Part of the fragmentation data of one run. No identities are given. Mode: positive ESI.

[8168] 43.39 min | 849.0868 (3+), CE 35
678.8199 6
716.7778 9
732.3427 8
771.9191 30
776.4269 9
798.9485 14
804.8881 87
958.7575 20
1002.0549 9
1061.4255 5
1083.8448 30
1157.2771 100
1164.2061 8
1823.2548 17
1900.4514 46
1951.0057 12
1979.5509 21
1980.7238 9
1985.7489 7
1987.2994 5
1989.4008 10
1995.3400 6

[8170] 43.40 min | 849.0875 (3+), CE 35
679.1374 16
716.8307 8
732.4266 9
743.0215 7
771.8571 62
776.5002 18
798.8514 16
804.9214 100
806.0526 8
958.4724 12
1002.2245 16
1061.3444 8
1083.7885 57
1157.4023 91
1164.3137 14
1885.0178 7
1920.2015 9
1957.8435 15
1970.4144 7
1978.0203 7
1990.9739 10
1991.9073 9

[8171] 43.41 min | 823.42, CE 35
578.3561 6
640.4692 14
641.4542 4
686.7906 5
717.9133 3
724.5606 18
730.6751 6
740.7099 20
746.7540 10
764.3235 4
767.7581 10
770.3514 8
773.6946 100
775.6347 6
779.6919 60
787.4390 4

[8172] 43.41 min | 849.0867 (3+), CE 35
678.9847 8
716.9031 6
732.3071 6
743.2328 4
772.0305 35
776.5800 11
805.0237 100
958.7690 17
1001.9575 4
1002.7139 6
1061.3097 5
1083.7800 42
1084.5952 6
1157.3467 91
1158.2142 8
1164.1528 4
1917.7667 12
1924.6995 29
1951.7888 14
1972.3688 7
1974.6930 4
1984.0887 7

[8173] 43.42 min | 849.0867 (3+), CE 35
771.7339 7
804.8373 12
958.6822 5
1083.5419 8
1157.1141 8
1917.6219 6
1934.1340 100
1951.7335 18
1975.6252 5

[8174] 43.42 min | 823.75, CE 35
578.6656 13
640.4603 25
641.4890 7
717.9600 6
723.7462 6
724.5217 16
730.2000 20
740.6619 29
741.4116 12
746.6844 24
764.1458 11
764.7752 7
768.1446 7
770.3926 18
773.6252 100
774.3489 54
776.1058 12
779.5486 38
780.1960 48
787.4910 6
809.8133 6
811.2144 7

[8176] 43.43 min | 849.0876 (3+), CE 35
716.9307 13
732.4827 7
771.7378 31
772.5645 8
776.6309 14
798.9962 14
804.9612 100
958.5788 11
1001.9832 6
1002.6675 7
1083.7769 62
1157.2991 62
1164.5687 11
1895.9476 18
1900.7142 13
1921.8676 14
1970.6365 6
1980.4397 13
1982.7133 6
1985.6266 9
1987.2682 6
1990.0121 20

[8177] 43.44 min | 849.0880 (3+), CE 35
622.3330 7
723.0010 7
771.8004 11
799.9221 8
804.6577 24
948.9654 6
1083.6460 9
1157.0220 16
1817.8269 13
1905.3475 31
1952.0505 100
1953.1613 34
1958.8180 9
1967.6207 11
1975.0563 7
1982.4064 26
1990.2291 10
1991.6467 42
1993.6082 14
1994.9495 19
1998.5533 31
1999.9304 9

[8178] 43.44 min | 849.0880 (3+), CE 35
622.5067 6
679.1508 7
699.3580 4
723.0978 3
732.2808 4
742.9984 4
771.9666 32
776.6201 17
799.0934 16
805.0011 100
958.4614 8
959.1589 4
1002.2111 5
1061.4547 6
1083.5919 23
1084.2301 28
1157.3689 72
1158.1606 11
1164.5369 6
1953.4535 10
1972.4686 23
1982.5287 4

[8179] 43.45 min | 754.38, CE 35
570.3504 6
578.4401 14
587.0718 14
615.5449 7
629.5060 6
632.3474 5
634.7861 11
635.5401 7
638.7557 26
643.5753 18
644.5233 6
645.1773 8
678.3288 5
681.5642 11
684.0367 13
687.4545 36
689.9046 19
693.3091 100
699.3013 49
707.5329 17
742.2438 14
743.2795 5

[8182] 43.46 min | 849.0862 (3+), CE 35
622.4542 5
678.8596 4
679.5135 4
722.8898 4
732.2766 4
742.5491 4
771.2034 4
772.0080 26
776.3718 5
776.9720 7
798.8791 10
805.0104 100
958.8391 12
1002.3552 6
1061.4072 4
1083.8423 46
1157.4023 66
1158.2124 7
1164.5793 7
1944.3407 20
1989.5491 8
1999.6569 6

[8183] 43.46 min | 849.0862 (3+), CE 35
771.8882 24
776.5963 28
804.8718 88
909.5997 15
958.6443 23
961.9644 19
965.2881 14
1083.5725 24
1157.1953 58
1870.9447 16
1902.0665 16
1905.5413 22
1907.9442 15
1929.5126 79
1931.3905 100
1943.1798 17
1945.3229 16
1969.5188 64
1980.8829 55
1983.6301 14
1992.4752 26
1996.0066 32

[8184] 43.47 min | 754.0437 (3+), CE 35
586.7905 8
632.3882 7
634.9815 9
643.5220 19
644.8896 11
684.0932 9
687.3344 22
690.0138 14
693.3333 52
699.3587 26
707.5190 14
742.3823 9
815.1696 15
923.2080 41
957.7903 27
966.7771 55
975.4149 9
1039.4333 16
1048.4121 100
1883.1188 12
1936.4581 12
1969.5607 8

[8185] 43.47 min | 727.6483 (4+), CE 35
508.2090 9
607.2410 11
625.4514 3
670.3000 80
671.1749 4
762.0040 100
795.0599 61
827.9683 18
851.2303 3
893.2075 7
1892.1886 3
1979.5626 3
1993.1967 4
1995.0886 5

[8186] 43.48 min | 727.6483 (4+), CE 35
409.2050 4
508.2372 9
607.2607 11
608.3157 3
670.4085 73
671.9449 3
762.1465 100
795.1414 47
828.1113 13
893.7784 4
1878.7120 7
1898.3239 6
1934.5084 4
1942.6967 4
1980.1649 5
1987.9714 6
1991.5057 9
1995.6222 5
1999.4182 3

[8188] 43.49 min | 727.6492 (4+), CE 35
508.2290 9
607.3029 12
670.3099 100
671.3759 3
762.0090 91
794.9678 53
827.9860 19
851.0979 5
893.5188 8
1901.7292 4
1943.6887 4
1991.6141 5

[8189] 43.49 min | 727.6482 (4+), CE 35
508.2377 13
607.3719 15
608.3757 4
670.3994 100
671.4532 3
762.1339 99
795.1500 69
827.5703 5
828.2221 11
893.7540 5
1946.5116 8
1981.7620 4
1991.9144 5

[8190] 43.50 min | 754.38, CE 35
329.1895 4
578.4642 10
587.0181 13
629.6669 12
632.1867 6
633.1725 5
634.7966 12
638.8979 22
643.5349 27
644.4792 7
645.1242 8
681.4412 10
684.1319 13
687.3316 30
689.8755 26
693.2850 100
694.8345 6
696.3856 5
699.2256 46
707.5236 13
716.6578 4
742.3085 18

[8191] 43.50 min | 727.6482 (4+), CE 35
409.1364 4
508.2826 13
607.2655 15
670.2681 97
671.4858 5
761.9393 100
794.8932 59
827.8522 12
851.0029 6
893.2045 7
1925.8386 9
1946.0652 10
1955.3912 4
1989.7216 5

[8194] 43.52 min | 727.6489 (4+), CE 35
409.1267 3
508.3007 10
607.2769 13
608.2980 3
670.4691 80
718.8572 3
762.1475 100
795.1994 52
828.0540 19
893.7911 5
1872.3137 10
1937.6637 4
1977.9875 9

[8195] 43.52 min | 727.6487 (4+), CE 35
409.1320 4
508.1747 10
607.3445 12
670.3414 100
762.0237 97
794.9789 57
827.9881 15
851.2800 3
893.3465 7
1915.7263 3
1955.4137 3
1981.8947 23
1991.3109 3
1998.3231 3

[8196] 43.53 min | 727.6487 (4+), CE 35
409.1735 4
508.2927 11
607.2553 17
670.2255 92
671.1036 5
672.0497 3
761.8972 100
762.9439 4
794.9286 68
827.9975 21
851.0617 6
893.2875 9
1922.4435 8
1957.4144 19
1968.2889 5
1976.2180 4
1989.7791 34
1991.7770 15

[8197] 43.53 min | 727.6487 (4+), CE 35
409.0940 4
508.2881 11
607.2383 13
608.3331 6
670.5244 100
718.8397 7
762.0645 73
762.6650 32
795.2138 72
827.8680 11
828.5674 7
893.6386 8
1960.2097 5
1970.0989 12
1977.8156 7
1984.5690 4
1996.7927 3
1999.3821 11

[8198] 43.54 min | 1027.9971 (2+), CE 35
589.2408 45
676.4872 76
677.6174 25
720.1357 34
747.6553 33
791.2253 89
792.3643 27
818.5325 37
853.9520 40
862.7662 44
904.2499 63
905.3107 27
1004.6195 67
1005.6313 27
1009.9727 24
1151.6838 100
1152.6553 52
1264.7219 40
1335.7506 21
1925.0514 50
1972.8446 24
1986.2418 59

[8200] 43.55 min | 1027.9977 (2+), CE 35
548.4020 17
589.2148 36
676.5198 77
677.5665 27
720.1906 41
747.6598 41
773.3070 17
791.2219 85
792.2986 23
818.5692 36
854.1796 65
862.7557 61
904.2994 51
905.2670 24
1004.5618 62
1005.6796 28
1151.7053 100
1152.7227 51
1264.7900 33
1265.8044 21
1335.7863 27
1928.0574 22

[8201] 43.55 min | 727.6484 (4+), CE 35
508.2363 10
607.2970 10
608.3401 4
670.5078 85
762.2684 100
795.2579 58
827.7311 6
828.4322 10
893.7733 8
1893.6619 6

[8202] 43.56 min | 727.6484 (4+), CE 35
409.1205 3
508.2708 10
607.3081 13
670.2314 73
671.0447 6
672.1060 4
761.9413 100
794.9331 50
827.8642 10
851.1606 4
893.3140 11
1927.3484 3
1953.6852 4
1955.1930 3
1958.9451 17
1999.4054 3

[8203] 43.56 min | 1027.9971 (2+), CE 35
589.2583 39
676.5165 93
720.1672 43
747.6138 26
773.2941 24
791.2681 85
818.5895 41
853.8566 33
862.5879 53
904.3022 58
1004.6338 72
1005.6943 22
1010.5103 16
1051.3220 15
1151.7374 100
1152.6556 31
1264.7688 42
1335.8336 35
1466.8275 15
1978.1483 81
1990.7015 21
1992.0150 20

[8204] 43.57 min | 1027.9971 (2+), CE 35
589.2136 42
676.4871 96
677.5761 38
720.2421 32
747.5522 44
791.2253 100
792.2830 46
818.5909 35
854.2806 38
862.9788 85
904.2881 51
905.2236 33
1004.7070 63
1005.6821 45
1151.6604 73
1152.7161 77
1264.7437 30
1265.7651 29
1335.8477 28
1336.9261 23
1955.1106 26
1968.4191 71

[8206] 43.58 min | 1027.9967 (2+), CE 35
589.2503 40
676.6113 78
720.1887 33
734.0625 20
747.5400 31
773.2671 18
791.1703 100
792.2360 20
818.6119 26
853.9327 37
862.7262 60
904.1702 47
905.2015 17
1004.5828 68
1005.6228 27
1151.7130 86
1152.7205 31
1264.8595 32
1335.7894 19
1893.8362 17
1939.3226 25
1997.5828 35

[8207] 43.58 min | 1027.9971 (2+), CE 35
589.1547 28
676.5736 54
720.1545 26
747.5387 20
791.1997 67
818.6145 26
853.9017 19
862.6863 32
904.2307 27
1004.6067 45
1051.3552 12
1151.7380 69
1152.8199 23
1264.7645 31
1335.7837 17
1843.7135 12
1925.8094 100
1979.9587 59
1981.8680 28
1989.0510 25
1996.4309 40
1999.2312 22

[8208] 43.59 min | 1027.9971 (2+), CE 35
589.2490 40
676.5107 100
677.5717 26
720.1848 32
747.5625 37
791.2267 87
792.2618 33
818.5459 35
853.8252 27
854.6749 38
862.7587 70
904.2670 54
905.2701 27
1004.6191 64
1005.6570 50
1151.7046 88
1152.7417 77
1264.7419 39
1265.8317 22
1881.0388 24
1888.8744 49
1980.5885 22

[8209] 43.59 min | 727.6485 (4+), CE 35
409.2026 4
508.2155 10
607.2910 15
670.5164 100
762.2488 100
795.1725 65
828.2922 17
851.4688 4
893.4861 10
1977.5891 4

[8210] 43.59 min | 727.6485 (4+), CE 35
508.2349 9
607.2404 13
608.2700 5
670.6059 96
719.0659 4
761.6412 4
762.3179 100
795.2237 51
795.9652 6
828.0082 8
828.7338 6
893.5391 7
894.2586 4
1954.3246 4
1964.9866 4

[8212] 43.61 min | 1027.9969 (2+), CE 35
548.4550 19
589.2339 41
676.5220 69
720.2385 37
747.5270 29
791.1707 97
818.5291 43
854.1718 49
862.7239 55
904.2812 63
1004.5310 78
1005.6841 20
1051.2697 20
1151.7153 100
1152.7561 20
1264.7896 49
1335.8060 29
1910.1057 18
1920.4557 33
1983.9847 17
1984.6858 18
1999.9965 21

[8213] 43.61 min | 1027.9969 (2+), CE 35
548.3838 22
589.2805 39
676.5555 76
677.5437 28
720.2025 27
747.6451 27
791.2446 100
792.2560 35
818.6178 33
854.6564 37
863.1826 37
904.2686 51
905.2850 30
1004.6107 53
1005.6239 42
1151.7003 85
1152.7280 65
1264.8328 25
1265.7400 25
1336.8164 21
1941.3025 39
1975.3126 28

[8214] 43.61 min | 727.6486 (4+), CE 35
508.2042 11
509.2124 3
607.2443 13
608.3549 4
670.5638 89
718.9807 5
762.3339 100
795.3089 67
828.0660 16
851.3350 4
893.6390 8
1994.4354 4

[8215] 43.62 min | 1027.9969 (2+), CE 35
589.2167 40
590.2328 31
676.5465 71
677.5105 68
720.2812 42
747.5348 34
791.2755 62
792.2170 72
793.2029 36
819.6265 31
854.4005 45
855.0939 49
862.9197 47
863.6053 67
904.2894 39
905.2552 41
1004.6484 57
1005.6102 59
1151.6902 67
1152.7657 100
1153.7184 44
1993.3397 34

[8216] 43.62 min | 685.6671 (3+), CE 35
642.6672 14
668.3619 4
673.7723 100
733.8317 4
798.5860 5
862.5075 5
963.5421 3

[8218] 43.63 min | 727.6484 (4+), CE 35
508.2054 11
607.2830 14
608.3362 4
670.6078 100
762.0417 66
762.6589 45
795.2766 71
828.1463 15
851.4584 3
893.4593 8
894.1426 4
1972.9486 6

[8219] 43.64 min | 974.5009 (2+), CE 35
575.1647 21
674.3163 10
815.1544 14
849.3401 12
849.9850 10
858.4068 42
859.0317 30
867.4520 46
868.1052 29
956.6013 9
957.2933 48
1173.5247 13
1174.6185 11
1274.7324 12
1341.7034 26
1373.6774 94
1374.7681 56
1488.8087 13
1646.8165 40
1647.8634 17
1733.7692 100
1734.8165 63

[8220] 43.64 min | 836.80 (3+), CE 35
722.4625 9
743.9868 52
759.9708 7
765.9509 100
783.5427 10
788.7266 12
792.9854 53
910.4119 22
911.1179 11
932.5224 7
1016.2657 9
1050.3936 18
1079.9178 21
1115.4619 51
1148.3723 47
1928.4211 6
1934.0416 7
1941.8358 7
1961.7933 8
1977.4231 20
1981.8024 34
1993.6144 10

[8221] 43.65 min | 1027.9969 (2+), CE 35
589.2686 47
676.5143 95
677.5641 61
720.1049 31
747.5404 31
748.6003 33
791.2223 65
792.2306 73
818.5676 35
819.5723 30
854.6909 74
862.8043 30
863.5686 64
904.2742 51
905.3125 54
1004.6824 62
1005.6227 60
1151.6714 50
1152.6799 100
1153.7090 66
1265.7888 42
1336.9436 29

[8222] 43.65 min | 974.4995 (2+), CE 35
557.3203 9
575.2823 12
749.4178 5
815.0652 8
817.6439 9
849.4592 16
858.4996 31
867.4791 35
955.7210 5
956.6431 13
957.4846 23
1156.5364 5
1173.6624 12
1274.6975 9
1341.7135 20
1373.7914 75
1488.7653 22
1646.7916 31
1715.7708 14
1733.7726 100
1918.2682 6
1930.0460 5

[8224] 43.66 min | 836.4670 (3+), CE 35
658.4299 6
673.3917 5
688.4130 7
722.2240 13
743.9761 44
759.9761 6
765.9333 100
766.7537 5
783.6392 11
788.5744 12
793.0023 56
910.7022 31
1009.2751 8
1015.9241 14
1050.4553 12
1079.6274 15
1080.3320 6
1115.2876 52
1148.4304 57
1930.5895 7
1946.8912 8
1948.6962 6

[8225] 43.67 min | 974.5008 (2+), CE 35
575.3510 12
607.3689 8
775.5423 10
805.9161 10
814.9249 10
849.4366 15
858.5884 32
867.4493 41
941.8812 7
949.4477 11
956.6042 22
957.4382 19
1173.6129 14
1274.6855 9
1341.6176 25
1373.6858 83
1488.6217 16
1575.9785 7
1646.7062 51
1733.8395 100
1933.9125 23
1947.5823 9

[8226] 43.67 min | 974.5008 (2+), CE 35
557.4677 8
575.2668 18
767.7478 9
775.3729 9
849.5126 17
858.6583 60
867.8237 54
956.8383 11
957.4946 37
1173.6245 14
1274.8213 14
1341.8058 20
1373.6842 88
1374.7167 46
1488.6840 14
1489.7939 8
1646.7443 32
1647.8099 35
1733.7611 100
1734.9714 64
1855.8124 12
1939.4730 19

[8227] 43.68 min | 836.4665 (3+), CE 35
722.2859 7
744.1220 37
760.0463 5
766.0541 100
783.8785 7
788.8498 12
793.0144 40
910.5967 12
911.4287 8
1015.8193 14
1050.3801 10
1051.2163 5
1079.8923 17
1115.3625 31
1116.1450 16
1148.3796 34
1149.2429 8
1931.3351 5
1957.9496 10
1962.5660 5
1964.1178 6
1984.0973 8

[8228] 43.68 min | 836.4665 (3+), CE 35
688.6188 16
720.2255 12
722.0494 16
743.7803 92
765.8009 100
783.5965 17
788.5356 14
792.7980 83
793.5972 12
910.4543 38
932.8137 12
1015.6263 16
1050.2792 29
1079.5576 24
1115.0802 81
1148.1180 74
1919.5905 21
1954.3075 12
1977.9552 37
1982.2347 13
1986.6163 29
1990.3036 13

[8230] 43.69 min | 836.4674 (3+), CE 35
673.3553 5
711.0156 5
720.3915 6
722.1622 8
743.9610 38
760.1373 8
766.0001 100
766.7477 6
783.6606 10
788.3911 7
792.9971 43
910.7867 21
1009.3486 5
1015.5836 10
1016.2729 8
1050.3496 13
1079.8977 19
1115.3688 40
1148.3782 54
1969.1219 4
1995.7318 7
1999.0292 4

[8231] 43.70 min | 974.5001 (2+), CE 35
302.2368 10
575.1982 16
767.6793 10
815.1142 12
849.4389 17
858.6181 59
867.6771 56
952.4520 11
956.7493 17
957.3989 46
1061.8550 9
1173.7345 12
1274.5527 9
1341.6935 24
1342.7590 9
1373.7223 91
1374.7555 39
1488.7323 23
1646.7170 41
1647.7255 28
1733.8270 100
1734.8827 54

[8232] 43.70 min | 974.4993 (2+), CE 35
557.2439 5
575.2228 13
589.2969 9
785.2996 5
815.0257 8
849.4708 13
858.4796 32
867.4557 50
948.4138 5
956.4509 16
957.4138 27
1061.5059 5
1173.7249 13
1274.7776 8
1341.7473 19
1373.6855 73
1488.7506 17
1646.7399 31
1715.8059 9
1733.7341 100
1734.4465 5
1861.4171 14

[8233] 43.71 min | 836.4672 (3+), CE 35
658.4882 6
688.4547 6
722.7554 5
744.0948 44
760.1229 6
766.0856 100
783.6538 11
788.9866 6
793.1532 51
910.7997 22
1009.3712 6
1015.9468 11
1050.3081 11
1079.8496 17
1115.0840 18
1115.7280 25
1116.4661 5
1148.3872 33
1149.2610 7
1964.7225 21
1974.8624 6
1985.3917 8

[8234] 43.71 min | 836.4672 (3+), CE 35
743.9147 9
765.7656 34
766.3738 3
783.4758 3
788.3596 5
792.7914 8
910.5447 7
949.2089 10
996.2398 5
1015.7317 5
1050.0349 5
1079.5774 7
1115.2010 17
1148.1417 15
1940.9895 6
1964.1584 6
1978.5275 100
1982.8060 4

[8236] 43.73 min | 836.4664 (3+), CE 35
743.9405 38
765.7504 100
783.5151 12
788.4254 10
792.8612 66
910.5471 26
949.0712 27
995.7425 11
1015.8060 19
1050.0884 23
1079.7057 18
1115.0759 44
1148.1783 71
1832.7091 13
1857.6633 27
1923.6427 52
1957.9965 22
1964.0071 69
1973.2545 16
1983.7838 52
1990.7405 25
1991.6418 19

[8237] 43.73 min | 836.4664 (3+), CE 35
658.4164 5
688.5029 6
720.1617 6
722.4866 7
744.0861 53
766.0983 100
783.7195 9
788.4249 6
789.1390 10
793.1062 49
910.8356 29
949.5357 6
1015.8502 15
1050.4644 10
1051.2705 5
1079.9669 19
1115.1239 26
1115.8269 28
1148.1331 14
1148.7500 26
1984.9592 5
1988.9900 26

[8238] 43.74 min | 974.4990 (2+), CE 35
575.2553 5
858.7495 12
859.5102 4
868.0428 14
952.8190 10
957.4437 4
958.1279 3
1199.2418 7
1342.7273 4
1373.6892 12
1374.7371 10
1375.8187 6
1646.6561 3
1647.7758 6
1733.7404 14
1734.8258 19
1735.7698 5
1860.3021 5
1922.8278 32
1937.0565 100
1949.2375 17

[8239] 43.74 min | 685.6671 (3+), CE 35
635.8544 6
637.1807 8
642.7198 8
667.9634 6
673.8173 74
674.7875 4
749.7773 10
799.2112 8
831.5209 4
834.7252 7
862.3459 5
1784.1200 7
1867.8436 8
1877.2019 4
1881.6262 7
1905.6019 7
1944.7030 4
1973.6356 8
1981.5963 100
1988.9279 24
1991.3655 5
1999.6249 30

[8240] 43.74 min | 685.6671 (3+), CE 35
642.9044 20
667.6816 3
668.4322 7
673.8911 100
674.7792 4
675.8013 6
734.0516 3
798.8114 9
862.5489 4
1885.6379 12
1994.9856 6

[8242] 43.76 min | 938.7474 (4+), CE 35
855.5085 5
884.8912 28
885.7640 4
923.6761 100
958.3724 20
961.2312 15
962.0586 6
967.5784 4
968.5645 6
985.4341 14
986.4965 6
993.5776 15
994.1965 9
1032.9934 25
1033.7264 5
1050.4515 10
1070.8882 24
1179.1423 5
1384.9431 4
1953.5237 4
1965.0013 4
1985.9794 27

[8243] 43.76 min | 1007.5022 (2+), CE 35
415.2827 23
790.1222 9
845.5649 8
849.0754 8
896.6595 13
905.6614 8
911.8416 7
951.2673 10
986.0203 6
989.8127 9
1389.6913 11
1468.8414 7
1479.6829 7
1581.9934 10
1583.2296 6
1599.7587 100
1600.8676 37
1689.9091 8
1852.7488 7
1973.0399 8
1988.7449 18
1995.9763 9

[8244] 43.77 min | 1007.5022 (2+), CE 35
415.3140 21
845.7299 8
887.8763 11
896.5104 13
897.2714 14
905.6865 14
951.3585 20
989.6870 10
990.5420 10
1266.6415 9
1275.7190 9
1389.6593 10
1468.7308 13
1479.7195 16
1582.5748 14
1599.8016 100
1600.8573 50
1689.7443 10
1961.0992 15
1970.2836 37
1989.9919 10
1999.6930 38

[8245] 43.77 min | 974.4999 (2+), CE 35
850.1026 19
858.7037 94
867.7846 76
928.0453 35
952.6542 92
957.3087 84
1037.5138 23
1042.6489 19
1062.1978 59
1099.7722 31
1199.1470 23
1341.6693 22
1342.7469 19
1373.7098 70
1374.7352 67
1488.8412 20
1646.7631 49
1647.9177 22
1733.9114 85
1734.8165 100
1735.8654 24
1942.1853 33

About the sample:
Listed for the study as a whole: food metagenome, blank sample
MS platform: LTQ-FT (Thermo Fisher Scientific)
Run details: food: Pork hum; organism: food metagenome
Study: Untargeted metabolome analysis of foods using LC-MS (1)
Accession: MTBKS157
